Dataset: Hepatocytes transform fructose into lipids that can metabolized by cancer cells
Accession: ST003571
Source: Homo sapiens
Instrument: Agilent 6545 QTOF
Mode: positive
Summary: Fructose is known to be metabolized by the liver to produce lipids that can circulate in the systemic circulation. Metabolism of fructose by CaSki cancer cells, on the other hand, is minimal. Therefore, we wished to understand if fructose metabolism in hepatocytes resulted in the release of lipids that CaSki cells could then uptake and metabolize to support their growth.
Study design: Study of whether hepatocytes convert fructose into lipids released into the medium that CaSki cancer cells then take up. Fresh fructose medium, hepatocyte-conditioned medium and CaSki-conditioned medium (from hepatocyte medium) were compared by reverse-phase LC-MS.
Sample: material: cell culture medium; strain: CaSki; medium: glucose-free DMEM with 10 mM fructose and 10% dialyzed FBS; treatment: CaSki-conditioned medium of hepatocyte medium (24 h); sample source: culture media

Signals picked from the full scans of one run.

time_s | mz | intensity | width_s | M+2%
79 | 160.1 | 5.0e2 | 9 | -
80 | 208.1 | 5.2e2 | 2 | -
80 | 174.1 | 5.1e2 | 9 | -
80 | 163.1 | 4.3e2 | 3 | -
80 | 187.1 | 4.3e2 | 3 | -
80 | 198.1 | 4.2e2 | 3 | -
80 | 224.1 | 3.8e2 | 7 | -
80 | 254.1 | 3.7e2 | 3 | -
80 | 243.2 | 3.6e2 | 3 | -
80 | 315.1 | 5.4e2 | 2 | -
80 | 213.1 | 5.3e2 | 5 | -
80 | 169.1 | 5.3e2 | 3 | -
80 | 216.1 | 5.3e2 | 4 | -
80 | 157.1 | 5.3e2 | 2 | -
80 | 233.1 | 5.2e2 | 6 | -
80 | 187.1 | 4.4e2 | 4 | -
80 | 252.2 | 4.2e2 | 2 | -
80 | 221.1 | 4.0e2 | 2 | -
80 | 164.1 | 4.0e2 | 3 | -
80 | 236.1 | 3.8e2 | 4 | -
80 | 599.4 | 3.7e2 | 3 | -
80 | 235.1 | 3.5e2 | 3 | -
80 | 229.1 | 3.4e2 | 6 | -
81 | 156.1 | 5.4e2 | 10 | -
81 | 210.2 | 5.1e2 | 7 | -
81 | 242.2 | 4.9e2 | 2 | -
81 | 213.2 | 4.8e2 | 3 | -
81 | 190.1 | 4.6e2 | 3 | -
81 | 240.1 | 4.5e2 | 2 | -
81 | 186.1 | 4.5e2 | 3 | -
81 | 201.1 | 4.3e2 | 5 | -
81 | 189.1 | 4.2e2 | 5 | -
81 | 228.1 | 3.6e2 | 3 | -
81 | 250.2 | 3.4e2 | 3 | -
81 | 233.1 | 3.3e2 | 3 | -
81 | 178.1 | 3.1e2 | 3 | -
81 | 240.2 | 3.1e2 | 3 | -
81 | 245.2 | 3.0e2 | 3 | -
81 | 223.1 | 2.6e2 | 2 | -
81 | 206.1 | 5.2e2 | 4 | -
81 | 157.1 | 5.1e2 | 4 | -
81 | 201.2 | 4.6e2 | 4 | -
81 | 199.2 | 4.3e2 | 5 | -
81 | 178.1 | 4.3e2 | 5 | -
81 | 189.1 | 4.2e2 | 6 | -
81 | 237.1 | 4.1e2 | 3 | -
81 | 256.8 | 4.0e2 | 2 | -
81 | 251.1 | 4.0e2 | 4 | -
81 | 184.1 | 3.9e2 | 3 | -
81 | 236.2 | 3.8e2 | 3 | -
81 | 214.1 | 3.5e2 | 3 | -
81 | 190.1 | 3.3e2 | 2 | -
81 | 238.2 | 3.3e2 | 2 | -
81 | 267.2 | 2.5e2 | 3 | -
82 | 199.1 | 5.6e2 | 5 | -
82 | 199.1 | 5.6e2 | 6 | -
82 | 267.1 | 5.6e2 | 4 | -
82 | 157.1 | 5.2e2 | 5 | -
82 | 156.1 | 5.2e2 | 4 | -
82 | 237.1 | 5.2e2 | 23 | -
82 | 358.2 | 4.6e2 | 5 | -
82 | 207.1 | 4.1e2 | 4 | -
82 | 204.1 | 3.8e2 | 4 | -
82 | 172.1 | 3.4e2 | 4 | -
82 | 222.1 | 3.1e2 | 2 | -
82 | 594.4 | 3.1e2 | 3 | -
82 | 265.2 | 3.0e2 | 3 | -
82 | 229.2 | 4.8e2 | 4 | -
82 | 170.1 | 4.6e2 | 8 | -
82 | 451.2 | 4.4e2 | 5 | -
82 | 159.1 | 4.4e2 | 5 | -
82 | 209.1 | 4.2e2 | 4 | -
82 | 186.1 | 4.2e2 | 2 | -
82 | 423.2 | 3.9e2 | 2 | -
82 | 268.2 | 3.8e2 | 3 | -
83 | 193.1 | 5.7e2 | 7 | -
83 | 211.1 | 5.4e2 | 6 | -
83 | 155.1 | 4.9e2 | 9 | -
83 | 198.2 | 4.5e2 | 5 | -
83 | 495.2 | 4.4e2 | 4 | -
83 | 213.2 | 4.2e2 | 3 | -
83 | 224.2 | 3.9e2 | 8 | -
83 | 421.1 | 3.8e2 | 2 | -
83 | 234.2 | 3.5e2 | 3 | -
83 | 235.1 | 3.5e2 | 8 | -
83 | 252.2 | 3.4e2 | 3 | -
83 | 279.2 | 2.7e2 | 3 | -
83 | 205.1 | 5.7e2 | 4 | -
83 | 207.1 | 5.4e2 | 6 | -
83 | 168.2 | 4.7e2 | 4 | -
83 | 200.1 | 4.1e2 | 6 | -
83 | 248.2 | 3.7e2 | 5 | -
83 | 297.2 | 3.2e2 | 4 | -
84 | 206.2 | 5.5e2 | 4 | -
84 | 760.5 | 4.1e2 | 7 | -
84 | 351.2 | 3.8e2 | 4 | -
84 | 534.3 | 3.4e2 | 5 | -
84 | 406.2 | 2.7e2 | 3 | -
84 | 249.1 | 5.8e2 | 6 | -
84 | 511.3 | 4.4e2 | 4 | -
84 | 657.4 | 4.3e2 | 3 | -
85 | 383.1 | 4.8e2 | 6 | -
85 | 164.1 | 4.3e2 | 8 | -
85 | 498.9 | 2.8e2 | 2 | -
85 | 179.1 | 4.8e2 | 2 | -
85 | 362.2 | 4.2e2 | 3 | -
85 | 225.2 | 3.8e2 | 12 | -
85 | 550.4 | 3.7e2 | 4 | -
85 | 431.1 | 3.5e2 | 2 | -
85 | 716.4 | 3.3e2 | 5 | -
86 | 363.2 | 5.5e2 | 3 | -
86 | 374.2 | 4.9e2 | 5 | -
86 | 506.3 | 4.2e2 | 6 | -
86 | 768.5 | 4.0e2 | 2 | -
86 | 288.1 | 3.4e2 | 7 | -
86 | 342.1 | 3.4e2 | 4 | -
86 | 385.3 | 5.4e2 | 4 | -
86 | 459.3 | 5.3e2 | 6 | -
86 | 541.3 | 4.7e2 | 2 | -
86 | 209.1 | 4.7e2 | 8 | -
86 | 338.2 | 4.3e2 | 2 | -
86 | 363.2 | 3.0e2 | 3 | -
86 | 516.0 | 2.9e2 | 2 | -
87 | 181.1 | 5.7e2 | 9 | -
87 | 220.1 | 4.1e2 | 4 | -
87 | 247.1 | 5.5e2 | 8 | -
87 | 236.2 | 4.6e2 | 9 | -
88 | 490.3 | 4.5e2 | 9 | -
88 | 446.3 | 4.3e2 | 9 | -
88 | 333.2 | 3.5e2 | 6 | -
88 | 319.2 | 5.7e2 | 3 | -
88 | 231.1 | 5.2e2 | 4 | -
88 | 303.1 | 3.7e2 | 3 | -
89 | 314.2 | 5.6e2 | 6 | -
89 | 233.1 | 5.6e2 | 3 | -
89 | 280.2 | 3.7e2 | 8 | -
89 | 275.1 | 4.6e2 | 5 | -
89 | 230.2 | 3.4e2 | 4 | -
90 | 286.9 | 4.2e2 | 5 | -
91 | 289.2 | 4.7e2 | 6 | -
91 | 249.2 | 4.7e2 | 11 | -
92 | 245.1 | 4.2e2 | 6 | -
92 | 660.8 | 3.6e2 | 9 | -
92 | 340.2 | 3.2e2 | 2 | -
93 | 400.3 | 3.2e2 | 4 | -
93 | 1051.7 | 5.1e2 | 3 | -
93 | 456.8 | 3.8e2 | 7 | -
93 | 312.2 | 3.7e2 | 5 | -
94 | 216.1 | 5.0e2 | 9 | -
94 | 150.1 | 4.3e2 | 9 | -
94 | 356.2 | 4.1e2 | 3 | -
95 | 180.1 | 2.8e2 | 4 | -
95 | 287.1 | 5.6e2 | 7 | -
96 | 337.1 | 4.7e2 | 5 | -
96 | 264.2 | 3.0e2 | 3 | -
96 | 203.1 | 5.0e2 | 5 | -
96 | 638.8 | 4.9e2 | 21 | -
96 | 760.5 | 3.5e2 | 8 | -
96 | 804.5 | 3.2e2 | 6 | -
97 | 211.1 | 5.1e2 | 9 | -
97 | 349.1 | 4.5e2 | 4 | -
97 | 158.1 | 4.5e2 | 2 | -
97 | 225.2 | 2.7e2 | 3 | -
97 | 345.2 | 5.1e2 | 6 | -
97 | 202.0 | 4.7e2 | 8 | -
97 | 167.2 | 4.7e2 | 7 | -
97 | 814.8 | 4.1e2 | 18 | -
97 | 468.3 | 3.5e2 | 5 | -
97 | 237.1 | 2.9e2 | 5 | -
98 | 176.1 | 4.9e2 | 5 | -
98 | 232.1 | 4.4e2 | 3 | -
98 | 234.1 | 4.6e2 | 3 | -
98 | 224.2 | 4.3e2 | 8 | -
98 | 162.1 | 2.7e2 | 4 | -
99 | 990.7 | 4.4e2 | 31 | -
99 | 848.5 | 3.5e2 | 24 | -
99 | 892.5 | 2.7e2 | 7 | -
100 | 251.1 | 4.1e2 | 7 | -
102 | 610.8 | 3.7e2 | 18 | -
102 | 222.1 | 3.4e2 | 6 | -
103 | 403.2 | 4.1e2 | 5 | -
104 | 230.2 | 4.2e2 | 4 | -
104 | 244.2 | 3.4e2 | 6 | -
105 | 208.2 | 4.0e2 | 5 | -
105 | 265.1 | 3.7e2 | 4 | -
105 | 163.1 | 3.5e2 | 3 | -
106 | 227.2 | 4.8e2 | 2 | -
106 | 186.1 | 4.1e2 | 3 | -
107 | 716.4 | 4.7e2 | 25 | -
108 | 449.1 | 5.5e2 | 7 | -
108 | 1166.7 | 3.4e2 | 24 | -
108 | 209.2 | 4.9e2 | 5 | -
109 | 466.2 | 4.3e2 | 6 | -
109 | 538.3 | 4.2e2 | 4 | -
110 | 279.2 | 3.4e2 | 4 | -
111 | 804.5 | 3.8e2 | 17 | -
111 | 456.3 | 2.8e2 | 6 | -
113 | 175.1 | 5.3e2 | 5 | -
113 | 209.2 | 3.5e2 | 5 | -
113 | 250.2 | 5.4e2 | 15 | -
113 | 398.3 | 5.1e2 | 5 | -
113 | 351.2 | 4.7e2 | 7 | -
114 | 193.1 | 5.5e2 | 11 | -
114 | 373.2 | 4.6e2 | 4 | -
114 | 211.2 | 5.3e2 | 9 | -
114 | 239.2 | 4.5e2 | 5 | -
115 | 248.2 | 5.0e2 | 7 | -
116 | 418.2 | 5.0e2 | 5 | -
116 | 1342.7 | 3.1e2 | 5 | -
117 | 219.2 | 4.7e2 | 4 | -
117 | 527.3 | 3.0e2 | 4 | -
117 | 233.1 | 2.7e2 | 5 | -
118 | 622.4 | 3.5e2 | 3 | -
118 | 163.1 | 4.6e2 | 5 | -
118 | 880.8 | 2.7e2 | 6 | -
119 | 158.2 | 4.1e2 | 4 | -
119 | 506.2 | 3.3e2 | 4 | -
119 | 445.2 | 4.4e2 | 6 | -
120 | 185.1 | 4.8e2 | 6 | -
120 | 219.2 | 4.6e2 | 8 | -
120 | 504.3 | 3.8e2 | 8 | -
120 | 283.1 | 3.7e2 | 6 | -
122 | 456.3 | 5.4e2 | 7 | -
122 | 760.5 | 3.6e2 | 27 | -
123 | 253.2 | 4.2e2 | 5 | -
123 | 327.2 | 3.3e2 | 7 | -
124 | 804.5 | 3.5e2 | 6 | -
127 | 832.5 | 3.1e2 | 7 | -
127 | 357.2 | 3.0e2 | 4 | -
127 | 764.8 | 2.3e2 | 9 | -
128 | 1166.7 | 2.6e2 | 6 | -
128 | 247.2 | 5.0e2 | 5 | -
128 | 788.5 | 4.3e2 | 10 | -
130 | 1452.7 | 3.3e2 | 7 | -
131 | 514.4 | 5.2e2 | 7 | -
131 | 744.5 | 4.2e2 | 12 | -
131 | 700.4 | 3.8e2 | 9 | -
131 | 237.2 | 3.7e2 | 3 | -
132 | 804.5 | 3.1e2 | 12 | -
132 | 515.4 | 3.4e2 | 5 | -
133 | 485.4 | 3.0e2 | 4 | -
133 | 716.4 | 2.7e2 | 5 | -
134 | 559.4 | 4.8e2 | 6 | -
134 | 412.9 | 3.1e2 | 6 | -
134 | 502.3 | 4.1e2 | 5 | -
136 | 389.3 | 4.3e2 | 6 | -
136 | 612.4 | 3.6e2 | 3 | -
136 | 415.2 | 3.9e2 | 6 | -
136 | 214.9 | 3.3e2 | 7 | -
136 | 786.8 | 3.2e2 | 3 | -
138 | 588.8 | 4.6e2 | 29 | -
138 | 242.9 | 4.9e2 | 58 | -
139 | 880.8 | 2.6e2 | 4 | -
140 | 498.8 | 5.6e2 | 5 | -
140 | 501.4 | 4.5e2 | 7 | -
140 | 499.3 | 4.5e2 | 5 | -
140 | 267.2 | 4.2e2 | 7 | -
140 | 295.2 | 4.6e2 | 5 | -
140 | 1474.7 | 4.3e2 | 127 | -
141 | 225.2 | 4.0e2 | 5 | -
142 | 848.5 | 3.2e2 | 4 | -
142 | 515.4 | 2.9e2 | 4 | -
142 | 588.8 | 2.8e2 | 3 | -
143 | 1452.7 | 2.5e2 | 7 | -
145 | 572.4 | 2.9e2 | 6 | -
146 | 238.1 | 3.0e2 | 2 | -
148 | 331.1 | 5.4e2 | 7 | -
148 | 617.5 | 3.3e2 | 5 | -
148 | 357.3 | 4.9e2 | 5 | -
150 | 455.4 | 5.5e2 | 6 | -
150 | 249.1 | 3.0e2 | 6 | -
150 | 369.2 | 5.4e2 | 8 | -
151 | 441.4 | 4.3e2 | 6 | -
151 | 394.3 | 3.8e2 | 3 | -
151 | 786.6 | 2.5e2 | 2 | -
151 | 588.8 | 3.8e2 | 28 | -
152 | 393.8 | 5.6e2 | 6 | -
152 | 251.2 | 3.4e2 | 4 | -
153 | 335.2 | 2.7e2 | 8 | -
154 | 804.5 | 3.5e2 | 15 | -
154 | 1254.7 | 3.0e2 | 8 | -
155 | 760.5 | 3.7e2 | 4 | -
155 | 279.2 | 3.4e2 | 9 | -
156 | 334.3 | 4.5e2 | 8 | -
156 | 848.5 | 2.8e2 | 4 | -
157 | 305.3 | 3.1e2 | 5 | -
157 | 1452.7 | 2.9e2 | 3 | -
157 | 214.9 | 2.9e2 | 4 | -
161 | 1452.7 | 3.1e2 | 5 | -
161 | 382.3 | 3.3e2 | 6 | -
162 | 1320.7 | 5.4e2 | 132 | -
163 | 848.5 | 3.1e2 | 2 | -
163 | 600.4 | 3.7e2 | 7 | -
163 | 804.5 | 3.2e2 | 6 | -
164 | 412.9 | 4.5e2 | 19 | -
166 | 457.3 | 3.6e2 | 7 | -
167 | 297.2 | 3.4e2 | 3 | -
167 | 848.5 | 3.1e2 | 16 | -
168 | 251.1 | 4.4e2 | 6 | -
168 | 760.5 | 3.7e2 | 18 | -
169 | 313.1 | 5.2e2 | 7 | -
169 | 323.1 | 4.1e2 | 4 | -
170 | 716.4 | 3.4e2 | 4 | -
170 | 566.8 | 3.0e2 | 5 | -
171 | 1078.8 | 5.3e2 | 152 | -
171 | 302.3 | 4.7e2 | 5 | -
172 | 804.5 | 4.1e2 | 12 | -
172 | 1518.6 | 2.9e2 | 3 | -
174 | 528.4 | 2.9e2 | 7 | -
174 | 323.3 | 3.2e2 | 4 | -
174 | 1452.7 | 2.8e2 | 7 | -
175 | 485.4 | 3.2e2 | 4 | -
176 | 499.4 | 4.3e2 | 6 | -
176 | 522.2 | 5.2e2 | 8 | -
177 | 606.3 | 5.0e2 | 6 | -
177 | 278.2 | 4.5e2 | 6 | -
177 | 587.4 | 2.8e2 | 2 | -
177 | 565.4 | 3.2e2 | 12 | -
178 | 277.2 | 4.2e2 | 25 | -
178 | 880.8 | 3.3e2 | 11 | -
179 | 412.9 | 4.0e2 | 7 | -
180 | 214.9 | 2.8e2 | 2 | -
180 | 242.9 | 3.8e2 | 29 | -
181 | 732.5 | 2.9e2 | 8 | -
181 | 587.9 | 3.0e2 | 5 | -
181 | 609.4 | 2.9e2 | 4 | -
182 | 658.5 | 3.1e2 | 6 | -
182 | 892.5 | 2.7e2 | 5 | -
182 | 1452.7 | 2.7e2 | 8 | -
183 | 502.4 | 4.4e2 | 7 | -
184 | 390.9 | 4.3e2 | 43 | -
184 | 200.2 | 3.3e2 | 3 | -
184 | 516.4 | 2.7e2 | 3 | -
185 | 587.4 | 3.8e2 | 5 | -
185 | 543.3 | 4.3e2 | 11 | -
186 | 500.3 | 5.0e2 | 7 | -
186 | 588.8 | 4.2e2 | 12 | -
187 | 399.2 | 5.1e2 | 7 | -
187 | 559.4 | 4.0e2 | 5 | -
188 | 499.3 | 3.0e2 | 5 | -
190 | 936.6 | 4.7e2 | 11 | -
190 | 268.3 | 3.8e2 | 7 | -
190 | 214.9 | 2.5e2 | 3 | -
191 | 521.3 | 4.5e2 | 10 | -
191 | 537.4 | 3.9e2 | 5 | -
191 | 640.9 | 3.6e2 | 3 | -
191 | 980.6 | 3.3e2 | 7 | -
192 | 529.4 | 3.5e2 | 13 | -
192 | 716.4 | 3.0e2 | 4 | -
194 | 566.8 | 3.5e2 | 18 | -
195 | 892.5 | 4.4e2 | 22 | -
195 | 1254.7 | 3.0e2 | 5 | -
198 | 214.9 | 3.3e2 | 4 | -
198 | 1452.7 | 2.9e2 | 12 | -
198 | 893.5 | 2.8e2 | 7 | -
203 | 848.5 | 5.2e2 | 24 | -
203 | 258.3 | 4.0e2 | 9 | -
206 | 760.5 | 4.8e2 | 37 | -
206 | 880.8 | 2.6e2 | 9 | -
207 | 588.8 | 3.6e2 | 19 | -
207 | 390.9 | 3.2e2 | 9 | -
209 | 1452.7 | 3.0e2 | 4 | -
210 | 483.4 | 4.7e2 | 8 | -
212 | 716.4 | 5.2e2 | 17 | -
212 | 672.4 | 4.4e2 | 10 | -
214 | 764.8 | 2.5e2 | 5 | -
217 | 502.4 | 3.7e2 | 4 | -
217 | 628.4 | 3.2e2 | 7 | -
217 | 296.3 | 5.3e2 | 10 | -
217 | 253.2 | 5.1e2 | 11 | -
218 | 484.4 | 2.7e2 | 3 | -
218 | 566.8 | 2.5e2 | 3 | -
218 | 661.5 | 2.9e2 | 7 | -
219 | 848.5 | 3.1e2 | 3 | -
219 | 704.9 | 5.5e2 | 159 | -
220 | 284.3 | 5.3e2 | 8 | -
220 | 1452.7 | 3.0e2 | 9 | -
221 | 1496.6 | 4.0e2 | 124 | -
221 | 487.4 | 2.8e2 | 3 | -
221 | 990.7 | 2.5e2 | 4 | -
221 | 226.3 | 3.5e2 | 3 | -
222 | 214.2 | 3.3e2 | 5 | -
223 | 283.3 | 2.9e2 | 3 | -
226 | 1342.7 | 2.3e2 | 5 | -
227 | 332.3 | 4.1e2 | 9 | -
228 | 412.9 | 4.0e2 | 9 | -
228 | 253.2 | 2.5e2 | 3 | -
228 | 760.5 | 3.1e2 | 15 | -
228 | 804.5 | 2.6e2 | 2 | -
230 | 258.3 | 4.3e2 | 8 | -
231 | 848.5 | 2.9e2 | 9 | -
232 | 265.3 | 4.0e2 | 2 | -
232 | 1452.7 | 2.8e2 | 4 | -
233 | 617.4 | 3.6e2 | 5 | -
234 | 286.3 | 4.4e2 | 3 | -
236 | 566.8 | 3.4e2 | 14 | -
240 | 423.3 | 5.5e2 | 9 | -
240 | 520.3 | 5.2e2 | 7 | -
240 | 412.9 | 3.0e2 | 2 | -
242 | 588.8 | 3.9e2 | 59 | -
